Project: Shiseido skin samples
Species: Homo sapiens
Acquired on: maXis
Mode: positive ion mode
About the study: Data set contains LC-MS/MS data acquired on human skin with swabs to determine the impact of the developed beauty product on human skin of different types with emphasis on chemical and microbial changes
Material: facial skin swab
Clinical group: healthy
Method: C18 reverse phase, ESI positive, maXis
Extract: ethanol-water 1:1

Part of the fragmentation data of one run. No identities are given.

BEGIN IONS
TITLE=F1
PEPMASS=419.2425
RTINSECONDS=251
419.243 100
103.076 17
416.727 9
416.760 5
417.237 5
148.106 4
329.893 4
246.122 4
133.089 4
347.200 3
321.390 3
177.113 3
194.125 3
145.018 3
END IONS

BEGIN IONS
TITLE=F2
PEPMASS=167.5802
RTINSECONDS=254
127.112 100
131.002 65
149.012 62
149.028 42
109.100 22
128.123 18
119.005 15
151.018 13
138.993 13
98.974 12
END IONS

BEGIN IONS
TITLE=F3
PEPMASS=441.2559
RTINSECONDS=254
441.255 100
133.084 15
103.078 10
117.088 10
147.102 8
89.060 8
438.745 7
177.110 6
438.773 6
104.084 6
439.754 6
438.252 5
439.254 5
285.164 5
END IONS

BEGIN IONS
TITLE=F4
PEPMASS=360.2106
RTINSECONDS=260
360.211 100
103.075 6
357.715 6
358.202 5
180.106 4
133.086 3
172.115 3
253.908 3
331.387 3
221.071 3
143.090 3
262.921 3
271.920 3
325.135 3
END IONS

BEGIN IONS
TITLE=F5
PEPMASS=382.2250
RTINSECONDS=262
382.224 100
117.089 6
380.230 5
103.075 5
379.724 3
89.061 3
147.101 3
277.094 3
241.141 2
129.091 2
336.882 2
380.724 2
133.085 2
361.878 2
END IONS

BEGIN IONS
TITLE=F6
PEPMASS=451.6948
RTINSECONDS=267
440.185 100
449.267 79
448.768 42
440.691 37
431.183 33
367.019 17
311.021 15
232.996 15
441.187 14
117.093 14
147.103 13
133.087 13
349.009 13
275.005 12
END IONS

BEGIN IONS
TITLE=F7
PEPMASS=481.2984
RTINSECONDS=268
103.076 100
117.090 53
133.086 42
147.102 36
177.111 24
161.116 14
89.063 14
118.095 13
479.755 11
165.100 11
478.270 9
191.123 9
129.089 8
239.148 8
END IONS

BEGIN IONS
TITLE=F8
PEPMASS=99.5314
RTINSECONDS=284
88.024 100
97.029 29
79.019 27
87.002 4
91.027 4
END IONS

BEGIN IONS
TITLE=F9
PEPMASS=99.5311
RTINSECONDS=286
88.024 100
79.016 73
97.027 49
89.018 21
91.026 19
97.004 10
END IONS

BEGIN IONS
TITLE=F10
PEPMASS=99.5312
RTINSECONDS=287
88.024 100
87.004 63
79.000 49
97.029 46
79.017 42
92.989 10
END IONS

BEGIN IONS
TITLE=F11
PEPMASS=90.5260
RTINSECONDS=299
88.026 100
79.015 73
END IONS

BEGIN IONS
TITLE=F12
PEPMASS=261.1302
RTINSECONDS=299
261.131 100
199.063 2
245.075 1
193.952 1
259.150 1
187.062 1
215.058 1
191.056 1
225.063 1
239.091 1
251.261 1
END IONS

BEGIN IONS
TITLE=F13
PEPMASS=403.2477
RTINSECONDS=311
403.249 100
400.739 11
103.077 7
117.090 6
401.244 3
401.732 3
133.087 3
219.110 3
400.973 3
89.061 3
131.107 2
165.104 2
157.010 2
231.139 2
END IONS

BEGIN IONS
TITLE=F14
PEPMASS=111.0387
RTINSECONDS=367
99.531 100
90.527 49
88.027 46
98.511 30
96.010 4
END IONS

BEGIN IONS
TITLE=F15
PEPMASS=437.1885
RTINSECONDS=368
437.188 100
419.175 38
375.244 20
259.159 14
420.182 10
331.212 9
287.191 9
376.245 8
161.116 7
305.203 6
365.148 6
357.243 6
241.148 6
189.037 5
END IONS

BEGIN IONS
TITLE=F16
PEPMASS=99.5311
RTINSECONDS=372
97.028 100
88.025 89
79.020 44
91.053 5
END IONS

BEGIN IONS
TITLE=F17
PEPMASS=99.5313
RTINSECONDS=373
88.023 100
97.029 41
92.953 12
END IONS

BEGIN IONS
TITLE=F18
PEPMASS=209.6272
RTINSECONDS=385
95.085 100
173.931 45
177.077 30
185.041 27
198.122 27
180.104 27
186.107 25
112.990 24
189.159 24
200.115 23
167.016 22
98.978 18
130.999 15
151.076 12
END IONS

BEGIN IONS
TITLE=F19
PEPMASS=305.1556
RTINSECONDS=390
305.157 100
285.237 11
109.102 6
211.202 5
289.180 5
212.208 4
303.175 4
286.249 4
286.158 3
158.096 3
103.079 3
207.060 3
123.115 3
213.209 3
END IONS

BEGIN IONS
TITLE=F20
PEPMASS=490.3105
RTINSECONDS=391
490.311 100
488.358 28
283.159 18
487.301 16
227.200 14
487.364 11
301.172 10
487.801 8
177.110 7
103.067 7
317.173 7
278.097 6
189.038 6
161.065 6
END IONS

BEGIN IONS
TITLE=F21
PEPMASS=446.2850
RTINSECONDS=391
446.286 100
443.779 23
444.274 7
444.339 5
89.059 5
107.072 4
133.085 4
392.830 4
394.964 3
297.961 3
319.099 3
166.092 3
281.885 3
271.928 3
END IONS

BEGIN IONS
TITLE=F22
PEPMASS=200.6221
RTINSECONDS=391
167.020 100
198.131 62
133.098 47
130.999 34
98.974 31
185.033 21
131.975 7
END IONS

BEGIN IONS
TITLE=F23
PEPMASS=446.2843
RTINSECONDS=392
446.285 100
443.333 21
444.289 17
444.337 16
443.778 10
280.928 8
385.310 7
278.101 6
277.830 6
334.308 6
327.889 6
434.205 5
435.296 5
85.104 5
END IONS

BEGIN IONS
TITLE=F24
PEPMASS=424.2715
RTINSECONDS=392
424.272 100
421.761 23
329.183 7
422.270 6
239.149 5
388.973 5
117.088 5
384.856 5
375.841 5
177.106 5
287.185 4
331.053 4
283.918 4
360.998 4
END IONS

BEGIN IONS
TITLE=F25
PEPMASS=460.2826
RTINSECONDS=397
458.318 100
457.317 52
460.283 50
457.771 21
227.200 18
457.274 9
283.259 9
421.011 7
379.161 6
310.195 6
133.093 5
275.193 5
225.105 5
284.282 5
END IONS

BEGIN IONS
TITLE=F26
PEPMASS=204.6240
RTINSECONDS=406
167.020 100
193.116 57
121.101 40
135.117 34
202.119 32
149.011 30
131.002 21
190.040 19
119.001 19
169.156 19
184.112 17
185.036 14
94.015 14
81.069 13
END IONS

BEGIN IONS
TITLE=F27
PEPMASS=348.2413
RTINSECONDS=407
348.243 100
329.199 41
109.103 35
342.000 31
298.896 28
341.295 27
202.097 26
329.265 26
191.024 25
338.205 23
338.658 23
256.233 23
111.084 21
293.196 19
END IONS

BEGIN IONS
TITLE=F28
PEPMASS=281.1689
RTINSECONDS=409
281.170 100
227.198 29
190.086 26
220.941 17
153.124 15
111.117 13
99.044 13
211.953 13
257.106 12
204.067 11
233.070 11
235.897 11
228.199 11
278.927 11
END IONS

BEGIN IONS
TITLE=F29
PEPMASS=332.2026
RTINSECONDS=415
332.206 100
213.094 33
263.078 18
255.230 15
285.171 15
163.030 15
204.084 15
284.267 14
307.713 14
313.284 14
159.032 12
169.060 11
185.040 11
175.031 10
END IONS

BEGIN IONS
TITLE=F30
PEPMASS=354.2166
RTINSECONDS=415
354.217 100
283.268 27
235.100 16
204.083 9
263.080 9
175.028 7
310.191 7
205.092 6
207.051 6
179.180 6
337.265 5
335.192 5
135.085 5
160.056 5
END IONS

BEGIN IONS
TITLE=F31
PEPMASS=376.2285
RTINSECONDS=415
376.229 100
257.112 29
283.260 26
226.093 20
255.231 12
133.090 11
168.068 11
171.036 10
299.891 10
301.182 10
204.088 10
160.057 9
317.172 9
337.116 8
END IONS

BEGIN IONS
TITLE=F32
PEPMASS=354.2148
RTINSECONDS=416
354.215 100
219.053 14
235.101 13
323.203 12
283.259 10
279.167 10
207.055 10
334.210 10
294.094 9
337.121 9
301.699 8
286.179 8
245.230 8
145.052 8
END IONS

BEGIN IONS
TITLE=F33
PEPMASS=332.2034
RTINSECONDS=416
332.202 100
213.090 28
283.269 20
303.184 14
182.071 13
279.172 11
284.262 10
160.059 10
173.062 10
256.246 9
219.053 9
174.073 9
293.095 9
237.103 7
END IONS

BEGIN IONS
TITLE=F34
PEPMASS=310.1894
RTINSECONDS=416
310.193 100
283.260 12
160.059 12
263.077 11
303.185 11
191.066 10
205.077 9
196.087 9
174.081 9
293.101 8
294.924 7
255.114 7
173.012 7
226.737 7
END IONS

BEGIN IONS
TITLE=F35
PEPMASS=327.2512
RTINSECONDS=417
327.253 100
127.111 23
303.182 12
201.148 4
219.092 4
237.107 3
275.118 3
304.188 2
267.164 2
286.177 2
315.215 2
109.100 2
209.154 2
289.131 2
END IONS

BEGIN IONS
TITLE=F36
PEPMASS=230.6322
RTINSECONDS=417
131.000 100
220.096 92
219.138 80
210.116 79
112.992 77
183.073 70
219.088 65
89.059 64
193.984 63
168.027 61
174.902 55
127.112 54
125.100 52
107.088 39
END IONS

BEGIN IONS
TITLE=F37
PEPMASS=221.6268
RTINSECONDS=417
127.113 100
167.021 68
219.092 59
109.099 52
149.009 39
170.964 33
184.077 33
201.075 33
130.996 32
206.981 32
219.051 31
127.097 30
138.985 29
191.026 24
END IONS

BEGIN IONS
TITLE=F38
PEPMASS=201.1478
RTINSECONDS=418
201.149 100
127.111 23
145.120 7
103.075 4
89.062 4
116.006 4
109.104 3
97.991 3
128.110 3
145.192 2
END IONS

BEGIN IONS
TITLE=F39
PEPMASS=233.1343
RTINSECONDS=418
127.112 100
219.089 62
131.001 41
201.080 33
183.069 33
149.013 28
190.038 23
189.972 15
172.025 14
219.124 14
220.806 12
209.132 12
128.115 12
129.122 11
END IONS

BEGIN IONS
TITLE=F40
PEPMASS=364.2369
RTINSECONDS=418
201.149 100
364.236 43
237.100 29
327.250 20
202.150 20
275.117 18
219.088 17
293.123 11
201.088 11
301.179 10
276.123 10
127.112 9
238.106 8
220.110 6
END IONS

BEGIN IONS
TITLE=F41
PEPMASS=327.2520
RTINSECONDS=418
327.253 100
127.112 30
237.102 10
303.187 9
219.091 6
315.226 6
285.175 5
128.114 3
268.171 2
239.116 2
321.193 2
109.109 2
304.365 2
275.119 2
END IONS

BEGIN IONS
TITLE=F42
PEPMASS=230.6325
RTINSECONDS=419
127.116 100
219.145 68
95.083 60
201.079 59
125.140 49
132.010 41
210.098 40
149.129 36
183.067 34
219.094 34
209.140 29
112.992 28
188.971 28
163.147 28
END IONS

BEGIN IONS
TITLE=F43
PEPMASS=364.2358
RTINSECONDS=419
201.149 100
227.201 27
325.205 23
127.112 22
201.205 21
237.104 20
362.257 19
327.268 17
294.019 16
359.021 14
275.122 14
189.005 13
362.323 13
327.239 13
END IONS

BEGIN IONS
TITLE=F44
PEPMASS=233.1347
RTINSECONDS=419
167.021 100
219.087 67
127.112 52
219.122 38
203.137 29
122.133 24
231.122 24
203.055 23
149.133 22
109.104 22
191.041 21
130.986 4
END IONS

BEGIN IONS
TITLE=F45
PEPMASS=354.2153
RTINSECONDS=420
354.214 100
283.265 18
219.054 13
182.069 10
235.111 9
237.064 9
263.085 8
160.059 7
226.096 6
337.113 6
338.130 6
111.117 5
281.080 5
147.113 5
END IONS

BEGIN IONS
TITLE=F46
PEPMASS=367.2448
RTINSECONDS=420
365.266 100
367.243 48
202.117 38
189.019 38
272.919 36
358.164 30
337.195 27
302.880 24
283.283 24
226.064 18
307.245 18
191.071 15
227.200 10
228.198 7
END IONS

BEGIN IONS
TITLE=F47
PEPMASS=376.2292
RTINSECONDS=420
376.227 100
283.259 27
182.068 23
301.681 11
248.119 9
323.194 8
337.146 8
273.174 7
145.050 7
173.068 7
207.056 7
257.234 6
283.834 6
338.114 6
END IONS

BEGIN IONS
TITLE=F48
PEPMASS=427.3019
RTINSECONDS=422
427.302 100
347.316 23
325.201 6
291.150 6
131.111 6
272.924 6
381.225 6
89.068 6
366.230 6
425.283 5
200.198 5
413.310 5
247.244 5
325.239 5
END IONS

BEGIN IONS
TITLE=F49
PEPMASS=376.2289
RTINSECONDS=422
376.231 100
283.260 26
257.113 18
337.115 17
237.060 12
205.096 12
204.080 10
182.067 9
255.248 9
286.184 8
239.236 8
264.168 8
374.307 8
133.063 7
END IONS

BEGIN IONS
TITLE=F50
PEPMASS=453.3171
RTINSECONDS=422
453.320 100
231.086 5
175.148 5
349.849 4
327.280 4
312.141 4
277.095 3
429.342 3
396.832 3
450.329 3
219.050 3
365.154 3
311.289 3
233.069 3
END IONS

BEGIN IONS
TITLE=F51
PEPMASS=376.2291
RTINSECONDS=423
376.230 100
374.291 24
182.073 18
248.110 16
324.915 16
181.065 16
323.190 15
283.243 14
221.224 12
275.191 12
300.036 11
207.180 10
163.031 10
245.870 10
END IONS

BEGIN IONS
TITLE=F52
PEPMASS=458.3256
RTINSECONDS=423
456.337 100
455.334 66
448.252 22
315.157 20
456.264 20
331.879 19
321.235 19
277.095 18
433.516 16
251.118 16
336.170 16
175.147 14
213.113 14
268.108 14
END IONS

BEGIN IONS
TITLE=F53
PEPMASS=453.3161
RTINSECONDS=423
453.320 100
295.187 5
451.331 5
370.883 5
338.207 4
371.295 4
131.072 4
283.257 4
95.085 4
133.088 4
310.317 4
354.128 4
149.023 3
373.300 3
END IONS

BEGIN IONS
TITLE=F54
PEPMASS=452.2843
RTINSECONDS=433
452.285 100
255.230 33
449.774 13
449.271 9
256.236 8
211.204 6
85.104 5
97.112 5
239.144 4
203.092 3
315.211 3
450.290 3
214.169 3
377.221 3
END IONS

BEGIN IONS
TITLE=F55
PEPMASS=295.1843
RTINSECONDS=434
295.184 100
176.071 70
263.082 26
283.262 19
154.058 18
237.062 9
193.038 9
284.261 7
189.044 7
177.067 6
219.057 6
145.054 6
273.169 5
264.086 4
END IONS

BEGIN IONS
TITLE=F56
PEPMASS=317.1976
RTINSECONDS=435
317.197 100
283.263 20
263.079 18
198.083 18
307.107 8
219.055 7
199.084 5
284.259 5
189.041 4
189.079 4
281.094 3
237.065 3
251.083 3
176.071 3
END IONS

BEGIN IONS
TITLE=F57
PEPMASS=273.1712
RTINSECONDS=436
273.171 100
154.057 82
263.079 26
251.159 20
237.065 11
219.054 9
193.038 6
207.052 5
141.047 5
132.046 3
153.057 2
267.073 2
218.046 2
155.058 2
END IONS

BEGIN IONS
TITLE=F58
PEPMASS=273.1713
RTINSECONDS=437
273.172 100
154.056 66
263.079 23
237.067 10
175.029 9
219.054 9
251.157 8
163.027 5
207.052 4
181.043 3
245.068 3
260.166 3
223.052 3
110.032 2
END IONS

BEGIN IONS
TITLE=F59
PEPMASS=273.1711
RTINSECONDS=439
273.169 100
154.057 91
219.052 27
263.082 16
229.133 14
175.032 12
132.045 12
145.014 11
256.257 11
226.167 11
252.201 10
271.204 10
95.062 10
155.939 10
END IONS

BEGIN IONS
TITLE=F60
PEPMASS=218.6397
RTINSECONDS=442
217.104 100
149.012 36
207.132 35
167.024 32
130.999 15
109.064 15
95.089 13
160.098 12
111.117 11
187.040 9
154.142 8
116.987 2
END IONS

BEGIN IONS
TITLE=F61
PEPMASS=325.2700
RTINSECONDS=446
191.071 100
323.252 51
325.266 44
165.126 41
131.000 34
296.290 30
219.060 29
295.093 28
273.086 25
307.201 24
278.899 22
293.833 18
305.242 15
308.198 13
END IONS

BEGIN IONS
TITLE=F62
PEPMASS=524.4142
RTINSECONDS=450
255.231 100
524.411 43
256.234 23
522.323 7
507.399 7
103.077 5
133.084 3
134.094 3
419.218 3
387.218 3
391.186 3
206.109 3
483.375 2
108.084 2
END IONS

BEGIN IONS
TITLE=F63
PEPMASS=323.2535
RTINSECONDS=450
323.252 100
189.054 22
305.916 21
295.111 19
159.045 19
191.076 15
278.911 14
169.060 13
303.141 13
277.100 13
263.077 12
295.196 11
279.234 11
250.072 10
END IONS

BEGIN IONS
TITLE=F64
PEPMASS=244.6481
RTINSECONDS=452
237.101 100
233.140 53
149.012 35
212.101 28
211.099 26
229.110 25
201.081 24
85.101 19
131.001 19
93.070 18
183.069 17
127.110 16
220.092 16
109.102 15
END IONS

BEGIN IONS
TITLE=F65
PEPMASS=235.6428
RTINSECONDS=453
233.141 100
211.098 41
225.147 40
131.004 35
224.133 35
219.095 34
127.108 33
155.145 29
183.069 21
229.127 19
209.069 17
109.097 15
176.150 5
END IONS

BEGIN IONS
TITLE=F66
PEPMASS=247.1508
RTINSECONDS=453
237.103 100
127.110 69
155.142 60
233.142 53
219.087 47
229.116 37
149.008 20
167.980 18
95.092 17
131.015 17
224.129 14
183.072 14
129.057 14
109.102 14
END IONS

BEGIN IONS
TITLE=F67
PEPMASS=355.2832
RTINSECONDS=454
355.283 100
98.977 10
336.285 10
240.925 7
340.257 6
331.211 5
295.195 5
183.179 5
109.104 5
293.128 5
331.298 5
317.228 5
155.180 5
155.152 4
END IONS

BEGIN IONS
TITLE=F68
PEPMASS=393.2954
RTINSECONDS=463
393.296 100
327.221 5
390.793 4
301.078 3
355.203 2
391.195 1
390.729 1
END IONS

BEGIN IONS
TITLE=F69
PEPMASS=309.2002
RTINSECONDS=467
309.199 100
176.072 87
307.106 31
177.073 25
263.080 23
237.061 20
219.055 12
175.027 12
225.064 12
167.064 10
201.042 7
287.148 7
163.022 7
176.129 6
END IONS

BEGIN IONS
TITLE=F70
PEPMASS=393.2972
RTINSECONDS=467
393.298 100
273.105 7
358.841 6
338.839 6
328.267 5
327.229 4
253.184 3
321.130 2
END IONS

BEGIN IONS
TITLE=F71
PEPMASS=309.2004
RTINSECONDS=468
176.071 100
309.204 75
307.102 22
263.082 16
219.053 12
207.053 9
189.039 8
233.068 8
167.043 6
154.058 6
167.061 6
251.055 6
177.077 5
262.906 4
END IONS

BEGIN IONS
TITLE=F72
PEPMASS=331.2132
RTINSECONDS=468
331.214 100
198.082 92
311.294 17
307.102 16
219.055 14
189.078 12
263.079 11
309.197 9
313.297 9
237.067 8
176.068 8
233.072 7
312.300 7
265.081 5
END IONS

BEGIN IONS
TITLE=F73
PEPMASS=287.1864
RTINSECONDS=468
154.056 100
287.186 35
263.092 19
237.066 14
145.053 11
219.059 10
271.271 9
281.093 8
211.047 6
235.909 6
117.038 6
156.056 6
207.056 5
193.035 5
END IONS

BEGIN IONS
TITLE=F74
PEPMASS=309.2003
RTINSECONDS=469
176.070 100
309.203 96
307.103 37
219.055 28
237.065 27
263.085 21
233.071 13
281.088 13
153.046 12
154.059 10
207.048 10
293.290 10
121.101 10
189.047 10
END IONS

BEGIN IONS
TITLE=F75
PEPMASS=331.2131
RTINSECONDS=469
331.215 100
311.293 19
198.086 12
263.083 12
237.065 9
197.075 7
307.107 6
167.068 6
313.296 5
277.104 5
329.202 4
281.089 4
135.083 3
313.112 3
END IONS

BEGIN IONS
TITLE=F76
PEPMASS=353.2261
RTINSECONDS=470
353.228 100
311.293 29
189.045 22
351.134 16
307.105 15
263.086 8
211.091 8
220.100 7
167.064 7
351.192 5
212.091 5
85.098 5
308.109 5
219.056 4
END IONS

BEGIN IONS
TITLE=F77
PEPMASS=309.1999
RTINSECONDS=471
309.198 100
176.068 94
307.107 36
154.054 17
237.067 16
219.059 15
263.081 14
221.227 8
100.990 8
100.090 8
293.277 8
178.070 7
289.089 6
90.977 6
END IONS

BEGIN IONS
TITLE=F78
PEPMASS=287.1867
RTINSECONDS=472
287.186 100
154.058 86
263.082 42
193.033 14
181.044 13
132.044 12
175.024 12
222.915 12
223.048 10
282.098 10
218.936 9
219.052 9
252.877 8
163.026 7
END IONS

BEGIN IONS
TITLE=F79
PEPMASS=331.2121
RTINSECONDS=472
331.210 100
311.294 25
198.081 25
307.108 17
312.301 13
219.050 9
154.056 9
189.089 9
167.067 8
207.054 7
203.064 6
200.076 6
112.122 5
193.038 5
END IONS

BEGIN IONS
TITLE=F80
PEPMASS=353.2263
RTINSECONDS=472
353.225 100
220.098 29
311.289 24
307.110 9
189.084 7
233.067 6
211.091 6
312.308 6
300.188 5
349.676 5
246.225 5
237.112 5
290.101 5
185.890 5
END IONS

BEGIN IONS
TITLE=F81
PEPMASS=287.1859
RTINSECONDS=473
287.189 100
154.056 21
219.057 10
263.080 10
237.067 6
132.042 5
175.024 4
200.924 4
218.938 3
238.082 3
123.113 3
162.909 3
171.013 3
271.262 3
END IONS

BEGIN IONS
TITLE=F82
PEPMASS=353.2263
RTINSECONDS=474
353.223 100
331.310 36
351.194 34
211.084 32
326.923 26
165.118 22
311.290 20
131.089 19
305.282 18
338.873 18
175.044 18
307.107 16
332.306 16
END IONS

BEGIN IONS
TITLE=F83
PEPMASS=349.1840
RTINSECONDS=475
349.179 100
331.305 19
251.221 9
330.854 8
347.315 7
99.063 6
313.289 6
300.887 5
272.841 5
320.897 5
346.195 5
347.160 4
311.190 4
END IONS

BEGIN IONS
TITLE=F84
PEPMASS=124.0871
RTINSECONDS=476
124.087 100
123.093 14
124.111 11
123.014 8
124.031 6
END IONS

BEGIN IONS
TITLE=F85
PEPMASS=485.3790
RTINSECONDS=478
485.378 100
483.364 22
301.907 2
483.419 2
192.100 2
321.220 2
464.767 2
409.826 1
368.863 1
312.297 1
468.837 1
233.069 1
305.054 1
478.912 1
END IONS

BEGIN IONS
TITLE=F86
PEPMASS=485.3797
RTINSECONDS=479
485.381 100
483.361 27
157.091 3
225.135 3
311.291 2
339.297 2
304.202 2
465.333 2
270.092 2
237.163 2
420.819 1
438.814 1
483.271 1
368.995 1
END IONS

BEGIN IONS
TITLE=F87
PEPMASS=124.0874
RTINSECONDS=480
124.088 100
123.096 17
124.039 13
124.162 1
END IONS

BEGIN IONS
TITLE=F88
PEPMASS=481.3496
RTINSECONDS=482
481.350 100
167.119 3
452.356 3
172.112 2
353.747 2
353.227 2
347.823 2
424.328 1
479.419 1
475.928 1
423.300 1
477.055 1
348.160 1
END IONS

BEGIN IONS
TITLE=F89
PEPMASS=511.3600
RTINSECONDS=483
511.361 100
147.085 1
283.260 1
359.090 1
509.623 1
304.280 1
498.494 1
480.471 1
415.279 1
207.047 1
504.892 1
509.410 1
506.824 1
END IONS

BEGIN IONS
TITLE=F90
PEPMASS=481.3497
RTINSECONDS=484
481.353 100
315.122 10
423.314 7
479.373 7
147.078 6
211.031 6
418.812 6
432.819 5
382.845 5
311.298 5
320.863 5
217.030 5
187.145 4
479.305 3
END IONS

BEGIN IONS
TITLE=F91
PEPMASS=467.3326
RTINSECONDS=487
467.334 100
179.177 3
465.379 3
393.340 2
274.881 2
160.045 2
333.129 2
337.318 2
441.328 2
229.107 2
392.819 1
424.315 1
303.818 1
446.852 1
END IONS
